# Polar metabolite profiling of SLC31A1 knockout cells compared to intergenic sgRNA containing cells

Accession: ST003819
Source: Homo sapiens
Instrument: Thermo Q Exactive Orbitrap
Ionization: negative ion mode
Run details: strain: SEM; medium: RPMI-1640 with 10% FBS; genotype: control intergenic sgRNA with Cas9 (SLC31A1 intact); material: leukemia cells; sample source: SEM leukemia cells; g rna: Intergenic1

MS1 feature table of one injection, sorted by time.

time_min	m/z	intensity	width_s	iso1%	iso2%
18.05	400.896	5.6e5	16	-	-
18.05	580.313	4.8e5	11	75	-
18.05	124.001	4.5e5	16	-	-
18.05	334.880	4.4e5	17	-	-
18.05	825.231	4.0e5	13	-	-
18.05	269.958	3.9e5	23	-	-
18.05	163.017	3.9e5	22	-	-
18.05	845.230	3.8e5	11	104	-
18.05	315.402	3.6e5	13	60	-
18.05	244.963	3.4e5	16	-	-
18.05	294.890	3.4e5	17	-	-
18.05	754.422	3.3e5	11	-	-
18.05	82.973	2.4e5	20	-	-
18.05	303.909	2.4e5	15	-	-
18.05	306.922	2.3e5	30	-	-
18.05	383.889	2.2e5	16	-	-
18.05	643.799	2.1e5	7	-	-
18.05	527.329	2.0e5	17	-	-
18.05	401.085	1.9e5	16	-	-
18.07	144.975	2.4e6	10	-	-
18.07	453.850	2.4e6	15	9	-
18.07	96.988	2.1e6	26	-	-
18.07	652.791	2.0e6	17	15	49
18.07	844.728	1.3e6	15	30	-
18.07	897.708	1.0e6	11	-	-
18.07	754.087	8.0e5	11	-	-
18.07	686.280	6.9e5	11	78	-
18.07	864.723	6.9e5	15	20	41
18.07	683.443	6.2e5	11	-	-
18.07	256.927	5.4e5	22	-	-
18.07	739.261	5.3e5	13	70	-
18.07	767.419	5.3e5	13	-	-
18.07	91.639	4.6e5	16	-	-
18.07	696.777	4.5e5	13	-	-
18.07	163.015	4.3e5	20	-	-
18.07	792.245	4.2e5	16	65	-
18.07	362.891	4.1e5	21	-	-
18.07	162.905	3.9e5	22	-	-
18.07	873.383	3.5e5	24	-	-
18.07	228.840	3.2e5	21	-	-
